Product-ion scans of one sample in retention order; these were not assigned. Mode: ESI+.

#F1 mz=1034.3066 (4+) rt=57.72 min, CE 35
m/z 621.457 int 13 / m/z 934.595 int 17 / m/z 989.666 int 12 / m/z 1005.713 int 19 / m/z 1015.602 int 100 / m/z 1016.576 int 26 / m/z 1899.598 int 14 / m/z 1951.521 int 20 / m/z 1960.325 int 46 / m/z 1970.603 int 60 / m/z 1972.114 int 13 / m/z 1978.820 int 22 / m/z 1993.931 int 23 / m/z 1996.350 int 66

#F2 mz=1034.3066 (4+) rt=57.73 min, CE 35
m/z 1017.657 int 7 / m/z 1883.388 int 6 / m/z 1896.397 int 7 / m/z 1936.127 int 50 / m/z 1943.877 int 5 / m/z 1949.541 int 9 / m/z 1951.979 int 15 / m/z 1958.192 int 23 / m/z 1970.348 int 6 / m/z 1986.874 int 20 / m/z 1987.759 int 18 / m/z 1991.773 int 100 / m/z 1994.242 int 18 / m/z 1999.112 int 12

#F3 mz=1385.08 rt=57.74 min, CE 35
m/z 570.691 int 7 / m/z 645.615 int 8 / m/z 797.854 int 10 / m/z 838.409 int 14 / m/z 864.035 int 9 / m/z 1008.381 int 8 / m/z 1264.642 int 19 / m/z 1269.697 int 11 / m/z 1276.836 int 20 / m/z 1354.824 int 100

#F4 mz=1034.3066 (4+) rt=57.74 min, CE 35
m/z 1773.467 int 19 / m/z 1897.148 int 32 / m/z 1902.471 int 14 / m/z 1905.408 int 19 / m/z 1930.402 int 38 / m/z 1934.634 int 18 / m/z 1951.203 int 16 / m/z 1952.783 int 13 / m/z 1961.569 int 100 / m/z 1963.024 int 12 / m/z 1969.123 int 44 / m/z 1976.885 int 10 / m/z 1992.098 int 17 / m/z 1996.788 int 64

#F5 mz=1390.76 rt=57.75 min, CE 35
m/z 797.439 int 30 / m/z 902.499 int 94 / m/z 994.104 int 26 / m/z 1022.025 int 17 / m/z 1259.573 int 22 / m/z 1278.139 int 48 / m/z 1290.576 int 63 / m/z 1316.719 int 20 / m/z 1357.856 int 29 / m/z 1366.626 int 100 / m/z 1373.873 int 76

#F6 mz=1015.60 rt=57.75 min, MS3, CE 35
m/z 367.140 int 29 / m/z 506.315 int 30 / m/z 603.397 int 16 / m/z 703.781 int 53 / m/z 707.741 int 17 / m/z 718.502 int 47 / m/z 800.718 int 23 / m/z 803.385 int 32 / m/z 817.920 int 34 / m/z 898.702 int 29 / m/z 916.581 int 100 / m/z 987.880 int 49 / m/z 997.566 int 37 / m/z 998.688 int 49

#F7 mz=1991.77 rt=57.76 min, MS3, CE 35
m/z 1789.338 int 9 / m/z 1842.188 int 21 / m/z 1862.246 int 20 / m/z 1907.330 int 93 / m/z 1926.237 int 12 / m/z 1931.272 int 25 / m/z 1942.828 int 100 / m/z 1950.504 int 22 / m/z 1955.356 int 22 / m/z 1962.385 int 61 / m/z 1968.018 int 65 / m/z 1972.388 int 20 / m/z 1982.357 int 10 / m/z 1986.603 int 16

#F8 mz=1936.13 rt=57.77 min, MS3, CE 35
m/z 1717.167 int 31 / m/z 1724.400 int 15 / m/z 1740.997 int 10 / m/z 1775.619 int 8 / m/z 1798.343 int 38 / m/z 1876.866 int 47 / m/z 1892.344 int 65 / m/z 1904.925 int 25 / m/z 1906.326 int 100 / m/z 1908.049 int 54 / m/z 1912.354 int 30 / m/z 1919.910 int 34 / m/z 1921.202 int 51 / m/z 1931.485 int 12

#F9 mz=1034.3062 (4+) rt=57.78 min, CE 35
m/z 1015.499 int 8 / m/z 1873.316 int 17 / m/z 1893.253 int 45 / m/z 1901.058 int 10 / m/z 1937.680 int 78 / m/z 1947.376 int 55 / m/z 1953.095 int 15 / m/z 1956.067 int 10 / m/z 1959.233 int 100 / m/z 1965.881 int 10 / m/z 1983.943 int 10 / m/z 1986.091 int 33 / m/z 1988.012 int 59 / m/z 1989.169 int 60

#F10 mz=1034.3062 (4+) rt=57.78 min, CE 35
m/z 997.782 int 11 / m/z 1866.913 int 6 / m/z 1902.521 int 7 / m/z 1926.873 int 25 / m/z 1949.535 int 100 / m/z 1959.203 int 10 / m/z 1963.994 int 13 / m/z 1972.957 int 11 / m/z 1976.628 int 6 / m/z 1979.150 int 6 / m/z 1980.307 int 7 / m/z 1982.106 int 53 / m/z 1984.657 int 9 / m/z 1998.366 int 6

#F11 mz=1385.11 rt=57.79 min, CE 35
m/z 920.786 int 49 / m/z 1017.441 int 23 / m/z 1061.188 int 44 / m/z 1077.803 int 68 / m/z 1092.718 int 43 / m/z 1144.994 int 100 / m/z 1187.579 int 21 / m/z 1210.993 int 83 / m/z 1218.827 int 59 / m/z 1219.866 int 20 / m/z 1254.022 int 36 / m/z 1338.054 int 24 / m/z 1349.546 int 35 / m/z 1369.794 int 68

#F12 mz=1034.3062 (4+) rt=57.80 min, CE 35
m/z 997.634 int 49 / m/z 1016.377 int 22 / m/z 1867.324 int 41 / m/z 1870.241 int 25 / m/z 1933.745 int 75 / m/z 1947.368 int 23 / m/z 1954.208 int 32 / m/z 1963.688 int 39 / m/z 1965.435 int 53 / m/z 1969.821 int 44 / m/z 1985.223 int 28 / m/z 1993.006 int 100 / m/z 1995.646 int 35 / m/z 1999.803 int 28

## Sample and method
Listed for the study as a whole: food metagenome, blank sample
Mass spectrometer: LTQ-FT (Thermo Fisher Scientific)
Sample: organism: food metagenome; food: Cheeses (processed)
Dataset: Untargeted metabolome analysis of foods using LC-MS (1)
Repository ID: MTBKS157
